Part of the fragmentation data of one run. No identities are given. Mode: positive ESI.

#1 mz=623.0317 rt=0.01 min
strong (>30%): 477.9848 540.0040 623.0317
medium (5-30%): 289.9304 331.9427 351.9504 393.9633 413.9704 415.9656 455.9828 457.9777 475.9895 541.0081 558.0148

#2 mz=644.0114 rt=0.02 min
strong (>30%): 602.0231 644.0101
medium (5-30%): 288.9242 518.0051 603.0272 622.0282 637.9689
weak (<5%): 162.8967

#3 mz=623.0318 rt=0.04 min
strong (>30%): 477.9851 540.0041 623.0319
medium (5-30%): 289.9307 331.9433 351.9503 393.9633 413.9707 415.9653 455.9827 457.9793 475.9897 541.0063 558.0147

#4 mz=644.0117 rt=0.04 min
strong (>30%): 602.0202 644.0120
medium (5-30%): 603.0226 622.0283
weak (<5%): 254.8543 465.9327 516.9003 517.9984 539.9859

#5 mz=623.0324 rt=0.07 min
strong (>30%): 540.0037 623.0319
medium (5-30%): 289.9294 331.9433 351.9506 393.9634 413.9698 415.9669 455.9819 475.9900 477.9848 541.0070 558.0148
weak (<5%): 457.9783

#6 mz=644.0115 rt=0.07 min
strong (>30%): 602.0192 644.0079
medium (5-30%): 603.0231 622.0327
weak (<5%): 236.9042 318.8674 477.9858 517.9639 518.0170 532.2482

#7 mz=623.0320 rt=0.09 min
strong (>30%): 477.9847 540.0038 623.0319
medium (5-30%): 289.9291 331.9428 351.9509 393.9632 413.9707 415.9658 455.9819 457.9798 475.9894 541.0068 558.0149

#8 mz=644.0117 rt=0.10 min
strong (>30%): 602.0212 644.0115
medium (5-30%): 603.0232 622.0311
weak (<5%): 194.9226 538.0034 604.0347

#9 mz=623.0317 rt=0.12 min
strong (>30%): 477.9856 540.0043 623.0312
medium (5-30%): 289.9293 331.9436 351.9502 393.9634 413.9704 415.9658 455.9815 475.9895 541.0078 558.0144
weak (<5%): 457.9775

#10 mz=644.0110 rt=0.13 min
strong (>30%): 602.0266 644.0123
medium (5-30%): 130.9749 194.9169 325.2078 455.9834 543.0037 582.0079 603.0292 622.0303
weak (<5%): 520.0166 539.9890

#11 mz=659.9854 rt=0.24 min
strong (>30%): 80.9131 107.9364 165.9001 196.8444 198.8425 206.8756 223.8665 225.8639 254.8086 256.8044 258.8028 281.8277 283.8253 285.8217

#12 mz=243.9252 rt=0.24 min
strong (>30%): 114.0614 185.1440
medium (5-30%): 72.0442 107.9359 115.0667 126.0996 183.1282
weak (<5%): 72.0089 186.1483

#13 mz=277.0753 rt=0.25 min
strong (>30%): 107.9361 277.0754
weak (<5%): 80.9133 84.0499 191.0245 275.0980

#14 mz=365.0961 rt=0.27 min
strong (>30%): 80.9134 107.9365 203.0331 365.0959
medium (5-30%): 164.8989 165.9021 185.0205 204.0382 305.1099
weak (<5%): 138.8805 196.8446 223.8663 273.0819 363.0234

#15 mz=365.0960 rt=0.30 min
strong (>30%): 185.0216 203.0326 363.1525 365.0968
medium (5-30%): 80.9130 107.9350 145.0726 164.8991 184.9567 215.0716 259.0994 273.0819 305.1123 363.0217

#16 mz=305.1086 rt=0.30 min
strong (>30%): 273.0785 305.1101
medium (5-30%): 80.9135 84.0460 132.0142 144.0234 146.0323 199.0378 230.1044 243.1534 254.1200 254.1595 274.0827 289.0474

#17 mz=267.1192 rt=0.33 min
strong (>30%): 136.0355 150.0522 160.0761 189.0805
medium (5-30%): 80.9123 151.0550 161.0811 173.0877 185.0867 187.0658 190.0825 203.0968 249.1108 267.1189

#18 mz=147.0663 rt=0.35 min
strong (>30%): 131.0327 132.0410 147.0665
medium (5-30%): 114.9951 120.0154 120.0523 123.9847 145.0507
weak (<5%): 79.0216 80.0144 91.0201 105.9761 128.0173 130.0016

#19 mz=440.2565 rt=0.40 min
strong (>30%): 440.2561
medium (5-30%): 422.2442 424.2599 438.2407
weak (<5%): 238.1237 279.1422 280.1396 281.1561 339.1681 382.2076 396.2229 420.2286 423.2481 425.2623

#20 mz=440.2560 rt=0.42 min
strong (>30%): 438.2401 440.2564
medium (5-30%): 422.2445 424.2605
weak (<5%): 156.0787 268.1362 279.1429 280.1445 339.1653 380.1967 420.2300 421.2346 423.2490 425.2617

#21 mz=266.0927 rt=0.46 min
strong (>30%): 182.0275
medium (5-30%): 134.0192 149.0726 152.0325 165.0002 183.0286 194.0282 266.0913
weak (<5%): 135.0260 136.0350 179.0249 184.0271 231.0457 248.0804

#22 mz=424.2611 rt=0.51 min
strong (>30%): 422.2450 424.2603
medium (5-30%): 406.2489
weak (<5%): 86.0630 120.0745 195.0913 238.1223 303.1449 367.1833 404.2372 406.2139 408.2702 421.2401

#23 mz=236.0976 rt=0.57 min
strong (>30%): 163.0014 180.0298
medium (5-30%): 135.0028 153.0164 181.0147
weak (<5%): 93.0367 95.0526 107.9893 110.0044 130.9736 152.0330 159.0564 162.0172 168.9938

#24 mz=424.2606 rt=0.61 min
strong (>30%): 424.2607
medium (5-30%): 406.2492 422.2448
weak (<5%): 130.0372 159.0689 209.0957 238.1252 239.1309 266.1242 280.1393 323.1707 404.2306 407.2551

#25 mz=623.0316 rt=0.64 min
strong (>30%): 477.9851 540.0039 623.0320
medium (5-30%): 289.9299 331.9434 351.9501 393.9636 413.9699 415.9666 455.9826 457.9780 475.9894 541.0076 558.0151

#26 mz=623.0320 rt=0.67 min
strong (>30%): 477.9853 540.0037 623.0322
medium (5-30%): 289.9291 331.9437 351.9507 393.9631 413.9704 415.9663 455.9826 457.9791 475.9886 541.0064 558.0160

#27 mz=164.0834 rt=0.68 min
strong (>30%): 105.0386
medium (5-30%): 77.0037 79.0185 84.9249 103.0230 105.0146 106.0430
weak (<5%): 120.0397 121.0095 121.9914 148.0371

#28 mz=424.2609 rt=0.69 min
strong (>30%): 424.2606
medium (5-30%): 422.2446
weak (<5%): 238.1254 266.1214 323.1719 404.2346 406.2498 407.2515 408.2631

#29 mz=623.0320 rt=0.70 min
strong (>30%): 540.0042 623.0318
medium (5-30%): 331.9431 351.9506 393.9630 413.9698 415.9662 455.9831 475.9899 477.9850 541.0074 558.0151
weak (<5%): 289.9305 457.9776

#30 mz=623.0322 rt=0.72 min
strong (>30%): 477.9853 540.0042 623.0320
medium (5-30%): 289.9305 331.9431 351.9505 393.9630 413.9704 415.9662 455.9832 457.9788 475.9897 541.0065 558.0148

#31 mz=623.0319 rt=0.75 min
strong (>30%): 477.9850 540.0034 623.0319
medium (5-30%): 289.9306 331.9434 351.9506 393.9638 413.9698 415.9658 455.9815 475.9886 541.0063 558.0145
weak (<5%): 269.9226

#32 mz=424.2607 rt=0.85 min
strong (>30%): 424.2606
medium (5-30%): 422.2444
weak (<5%): 280.1377 321.1548 323.1712 352.2023 404.2343 406.2485 407.2527

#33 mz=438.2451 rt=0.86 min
strong (>30%): 322.1506 420.2306 438.2409
medium (5-30%): 120.0722 264.1411 323.1618 352.2373 370.2487 384.2649 388.2158 402.2275 421.2330 422.2459 436.2223

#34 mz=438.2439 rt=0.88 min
strong (>30%): 322.1514 420.2299 438.2408
medium (5-30%): 120.0734 264.1417 323.1557 352.2378 370.2477 384.2693 388.2140 402.2279 406.2283 421.2340 422.2422

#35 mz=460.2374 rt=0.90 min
strong (>30%): 422.2449 424.2604
medium (5-30%): 322.1928 423.2490 425.2667 458.2245 460.2379
weak (<5%): 120.0738 252.1021 296.1380 382.2541 404.2374 406.2498 426.2610

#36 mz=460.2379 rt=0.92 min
strong (>30%): 424.2599
medium (5-30%): 296.1341 422.2453 425.2625 458.2223 460.2358
weak (<5%): 252.1036 280.1399 322.1880 406.2507 423.2505 426.2689

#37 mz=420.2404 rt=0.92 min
strong (>30%): 364.2002 404.2354
medium (5-30%): 120.0728 196.1121 238.1242 263.1498 321.1567 350.1839 352.2368 365.2045 366.2562 368.2343 370.2494 406.2477

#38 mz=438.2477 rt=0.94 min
strong (>30%): 120.0736 196.1126 322.1514 352.2390 420.2321 438.2429
medium (5-30%): 210.1309 366.2553 370.2498 384.2687 388.2159 406.2280 421.2364 422.2443

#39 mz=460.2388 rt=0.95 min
strong (>30%): 424.2613
medium (5-30%): 296.1324 422.2443 425.2620 458.2215 460.2374
weak (<5%): 252.1049 329.0465 364.2328 382.2467 406.2524 423.2514 426.2754

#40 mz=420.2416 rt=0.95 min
strong (>30%): 350.1845 364.2005
medium (5-30%): 196.1132 263.1490 321.1562 351.1881 352.2391 365.2050 384.2663 404.2324 406.2488
weak (<5%): 346.1870 382.2502 402.2305

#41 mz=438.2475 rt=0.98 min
strong (>30%): 120.0725 322.1491 352.2410 420.2309
medium (5-30%): 196.1125 336.1680 350.2214 370.2531 384.2659 388.2192 402.2302 404.2128 421.2309 422.2452

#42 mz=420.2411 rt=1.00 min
strong (>30%): 261.1314 364.2006 404.2340
medium (5-30%): 120.0730 196.1117 210.1311 280.1399 350.1836 352.2388 365.2036 388.2156 390.2127 402.2323 406.2489

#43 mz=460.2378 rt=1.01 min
strong (>30%): 424.2613
medium (5-30%): 296.1317 422.2445 423.2467 425.2653 458.2216 460.2352
weak (<5%): 252.1062 280.1369 322.1863 382.2460 406.2493 426.2649

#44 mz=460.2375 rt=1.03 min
strong (>30%): 424.2607
medium (5-30%): 280.1379 322.1888 422.2465 425.2638 458.2241 460.2352
weak (<5%): 296.1329 423.2523 426.2679

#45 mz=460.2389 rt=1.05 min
strong (>30%): 424.2605
medium (5-30%): 280.1381 322.1869 422.2461 425.2639 458.2244 460.2359
weak (<5%): 296.1337 323.1917 423.2460 426.2713

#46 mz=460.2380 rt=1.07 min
strong (>30%): 424.2611 458.2223
medium (5-30%): 280.1381 322.1872 406.2540 422.2458 423.2477 425.2621
weak (<5%): 281.1441 338.1812 407.2458 426.2668

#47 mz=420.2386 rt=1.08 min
strong (>30%): 120.0733 238.1250 261.1310 352.2393 404.2310 406.2473
medium (5-30%): 102.0606 207.0798 266.1578 323.1703 362.1817 366.2564 370.2484 402.2753

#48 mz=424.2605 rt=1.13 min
strong (>30%): 422.2448 424.2603
medium (5-30%): 338.1837 404.2335 406.2495
weak (<5%): 238.1255 263.1457 323.1715 324.1663 339.1859

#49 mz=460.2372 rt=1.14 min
strong (>30%): 422.2442 424.2616 425.2643 458.2216 460.2362
medium (5-30%): 238.1243 296.1338 322.1862 404.2305 423.2478
weak (<5%): 263.1529 266.1188 350.1813 426.2664

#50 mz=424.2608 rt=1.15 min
strong (>30%): 422.2451 424.2603
medium (5-30%): 338.1839 406.2494
weak (<5%): 238.1248 263.1469 320.1686 324.1677 339.1879 404.2336 407.2537

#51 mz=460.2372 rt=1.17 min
strong (>30%): 422.2457 424.2606 425.2652
medium (5-30%): 263.1437 296.1359 338.1817 404.2363 423.2493 458.2233
weak (<5%): 166.0604 280.1411 297.1326 322.1884 364.1986

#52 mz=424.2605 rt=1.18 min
strong (>30%): 422.2448 424.2601
medium (5-30%): 338.1834 406.2482
weak (<5%): 261.1308 323.1726 339.1883 364.1998 404.2338 407.2559

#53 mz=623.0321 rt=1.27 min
strong (>30%): 540.0039 623.0311
medium (5-30%): 331.9429 351.9512 393.9632 413.9707 415.9663 455.9826 475.9902 477.9852 541.0080 558.0150
weak (<5%): 289.9311 457.9794

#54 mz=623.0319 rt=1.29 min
strong (>30%): 477.9850 540.0036 558.0151 623.0313
medium (5-30%): 289.9301 331.9434 351.9503 393.9638 413.9704 415.9654 455.9825 457.9794 475.9904 541.0071

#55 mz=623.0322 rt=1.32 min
strong (>30%): 477.9852 540.0038 623.0317
medium (5-30%): 289.9310 331.9439 351.9507 393.9633 413.9699 415.9647 455.9832 457.9780 475.9883 541.0063 558.0145

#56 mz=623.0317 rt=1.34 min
strong (>30%): 477.9847 540.0032 623.0315
medium (5-30%): 289.9297 331.9433 351.9506 393.9631 413.9704 415.9648 455.9830 457.9775 475.9892 541.0046 558.0140

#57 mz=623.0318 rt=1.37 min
strong (>30%): 477.9853 540.0035 623.0316
medium (5-30%): 289.9303 331.9423 351.9506 393.9634 413.9689 415.9661 455.9830 457.9792 475.9898 541.0071 558.0156

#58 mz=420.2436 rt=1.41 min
strong (>30%): 196.1129 352.2392 366.2525 404.2306 406.2478
medium (5-30%): 88.0429 120.0733 195.1053 197.1133 210.1329 228.1437 334.2261 350.1822 353.2440

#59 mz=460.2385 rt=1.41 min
strong (>30%): 424.2612
medium (5-30%): 422.2460 425.2639 458.2218
weak (<5%): 252.1073 296.1365 322.1861 406.2481 423.2486 426.2655

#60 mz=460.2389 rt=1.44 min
strong (>30%): 422.2441 424.2610 425.2659
medium (5-30%): 423.2474 458.2221
weak (<5%): 252.1065 263.1463 268.1382 296.1316 352.1977 380.2382 382.2511 404.2332 426.2707

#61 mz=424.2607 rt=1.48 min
strong (>30%): 422.2449 424.2604
medium (5-30%): 406.2487
weak (<5%): 238.1249 310.1503 321.1576 323.1735 336.1675 404.2338 407.2533

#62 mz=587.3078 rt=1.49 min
strong (>30%): 150.0670 171.0903
medium (5-30%): 100.0439 148.0517 151.0679 172.0947 176.0503 178.1020 199.0876 348.1819 371.1896 374.1588 475.9910 558.0122

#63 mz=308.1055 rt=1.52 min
strong (>30%): 182.0277 231.0521 248.0810 308.1048
medium (5-30%): 105.0380 134.0186 164.9995 181.0324 194.0274 200.0745 205.0345 216.0291 233.0524 249.0877

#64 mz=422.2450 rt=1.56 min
strong (>30%): 422.2447
medium (5-30%): 406.2495
weak (<5%): 120.0732 238.1227 264.1464 321.1570 323.1716 338.1817 350.1871 388.2106 404.2352 405.2350 407.2535 420.2270

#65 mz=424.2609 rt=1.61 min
strong (>30%): 422.2450 424.2604
medium (5-30%): 406.2486
weak (<5%): 323.1723 338.1847 404.2346 407.2516

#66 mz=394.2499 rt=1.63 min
strong (>30%): 394.2496
medium (5-30%): 392.2379
weak (<5%): 162.8947 194.9830 229.9077 277.1521 282.9326 290.9190 318.8503 321.0921 353.9578

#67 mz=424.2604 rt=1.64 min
strong (>30%): 422.2448 424.2607
medium (5-30%): 406.2490
weak (<5%): 321.1554 323.1721 404.2342 407.2554

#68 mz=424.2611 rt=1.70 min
strong (>30%): 422.2449 424.2599
medium (5-30%): 406.2493
weak (<5%): 263.1467 323.1749 350.1871 404.2305 407.2514

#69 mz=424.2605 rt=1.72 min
strong (>30%): 422.2449 424.2610
medium (5-30%): 406.2475
weak (<5%): 166.0601 263.1480 321.1543 323.1702 350.1843 388.2413 404.2333 407.2546

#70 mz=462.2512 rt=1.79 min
strong (>30%): 384.2672 424.2603 425.2651 426.2754
medium (5-30%): 263.1446 382.2524 383.2529 406.2528 408.2665 422.2406 423.2490 427.2829 442.2049 460.2174

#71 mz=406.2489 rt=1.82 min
strong (>30%): 404.2347 406.2486
medium (5-30%): 120.0742 353.2404 386.2229
weak (<5%): 156.0795 182.0945 263.0788 280.1322 289.9248 336.2453 354.2535 371.1670 388.2371

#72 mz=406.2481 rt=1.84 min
strong (>30%): 404.2326 406.2491
medium (5-30%): 353.2455 386.2244 388.2380
weak (<5%): 120.0738 135.0546 142.0628 148.9906 168.0714 195.1021 280.1382 354.2559 367.2586

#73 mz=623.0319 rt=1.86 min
strong (>30%): 477.9850 540.0040 623.0317
medium (5-30%): 289.9299 331.9433 351.9492 393.9640 413.9704 415.9650 455.9823 457.9791 475.9886 541.0067 558.0154

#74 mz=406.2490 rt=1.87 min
strong (>30%): 404.2321 406.2498
medium (5-30%): 353.2403 388.2354
weak (<5%): 88.0381 114.0251 164.9610 250.1259 292.9112 318.1520 350.1811 354.2455 367.2547 386.2219

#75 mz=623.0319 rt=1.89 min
strong (>30%): 477.9848 540.0036 623.0312
medium (5-30%): 289.9303 331.9433 351.9507 393.9625 413.9697 415.9655 455.9816 457.9810 475.9896 541.0072 558.0145

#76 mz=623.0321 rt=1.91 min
strong (>30%): 477.9851 540.0038 623.0317
medium (5-30%): 289.9300 331.9435 351.9503 393.9633 413.9701 415.9658 455.9821 475.9893 541.0068 558.0151
weak (<5%): 290.9137

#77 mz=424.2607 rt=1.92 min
strong (>30%): 424.2611
medium (5-30%): 406.2500 422.2455
weak (<5%): 130.9760 238.1229 250.1262 263.1474 264.1443 323.1691 366.2574 389.2384 404.2303 407.2494 408.2529

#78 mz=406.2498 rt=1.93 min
strong (>30%): 406.2495
medium (5-30%): 354.2546 404.2308
weak (<5%): 106.0569 120.0726 156.0769 323.2360 331.9434 350.1818 353.2430 368.2664 372.2690 388.2400 393.9658

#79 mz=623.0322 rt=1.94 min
strong (>30%): 477.9855 540.0041 623.0321
medium (5-30%): 331.9438 351.9507 393.9630 413.9707 415.9657 455.9826 475.9890 541.0067 558.0151
weak (<5%): 289.9304 457.9782

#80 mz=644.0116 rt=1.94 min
strong (>30%): 602.0237 644.0111
medium (5-30%): 393.9598 426.1340 506.4337 542.0111 603.0325 622.0278 641.4986

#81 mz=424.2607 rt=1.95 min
strong (>30%): 424.2603
medium (5-30%): 406.2477 422.2450
weak (<5%): 166.0597 238.1254 261.1327 264.1443 268.1366 323.1790 388.2407 392.2320 404.2324 407.2508 408.2545

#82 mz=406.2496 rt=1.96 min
strong (>30%): 406.2498
medium (5-30%): 354.2568 404.2339
weak (<5%): 102.0642 120.0751 142.0603 206.9066 210.1298 226.1284 238.1281 334.2700 350.2002 369.2725 388.2317

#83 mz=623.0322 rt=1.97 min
strong (>30%): 477.9855 540.0043 623.0324
medium (5-30%): 289.9299 331.9438 351.9520 393.9629 413.9709 415.9666 455.9827 475.9898 541.0071 558.0159
weak (<5%): 457.9804

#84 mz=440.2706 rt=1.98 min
strong (>30%): 120.0737 352.2416 354.2534 370.2501 372.2674
medium (5-30%): 88.0427 366.2547 372.2196 386.2816 388.2091 406.2227 420.2443 422.2622 438.2768

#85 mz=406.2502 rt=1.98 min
strong (>30%): 406.2495
medium (5-30%): 404.2341
weak (<5%): 120.0721 129.0483 155.0648 156.0778 238.1256 268.1581 354.2613 356.2746 372.2377 374.2830 386.2862 388.2370

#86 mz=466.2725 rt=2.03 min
strong (>30%): 382.2503 384.2649 385.2715 406.2493 466.2752
medium (5-30%): 366.2542 383.2534 386.2831 387.2933 404.2366 407.2534 408.2584 426.2802
weak (<5%): 425.2620

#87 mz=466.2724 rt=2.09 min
strong (>30%): 384.2657 386.2823 406.2511 466.2730
medium (5-30%): 156.0807 382.2517 383.2521 385.2709 387.2842 404.2346 407.2493 408.2655 409.2682
weak (<5%): 448.2509

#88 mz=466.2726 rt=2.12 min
strong (>30%): 382.2515 384.2656 386.2798 406.2476 466.2692
medium (5-30%): 366.2475 383.2505 385.2693 387.2908 407.2515 408.2622
weak (<5%): 404.2363 409.2666 464.2580

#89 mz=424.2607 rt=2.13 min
strong (>30%): 424.2605
medium (5-30%): 406.2496 407.2546 422.2446
weak (<5%): 130.9749 238.1266 263.1478 265.1606 280.1410 305.1612 388.2337 392.2335 394.2498 404.2354

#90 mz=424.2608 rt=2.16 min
strong (>30%): 406.2498 424.2605
medium (5-30%): 422.2443
weak (<5%): 238.1264 263.1467 265.1586 280.1372 305.1630 336.1672 366.2540 388.2376 394.2523 407.2509 408.2607

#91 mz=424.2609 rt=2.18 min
strong (>30%): 406.2495 424.2602
medium (5-30%): 407.2541 422.2465
weak (<5%): 238.1231 263.1444 280.1397 305.1605 323.1711 338.1827 366.2534 388.2394 408.2578

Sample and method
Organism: Cyanobacteria
Mass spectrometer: maXis
Preparation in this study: Extracts and SPE fractions; UltiMate 3000 UPLC, Kinetex 1.7 um C18 column (50x2.1 mm), maXis Impact HD Q-TOF with ESI, Bruker.
Method: C18 reversed phase, ESI, maXis Q-TOF
Dataset: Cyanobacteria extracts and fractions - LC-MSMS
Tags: Cyanobacteria
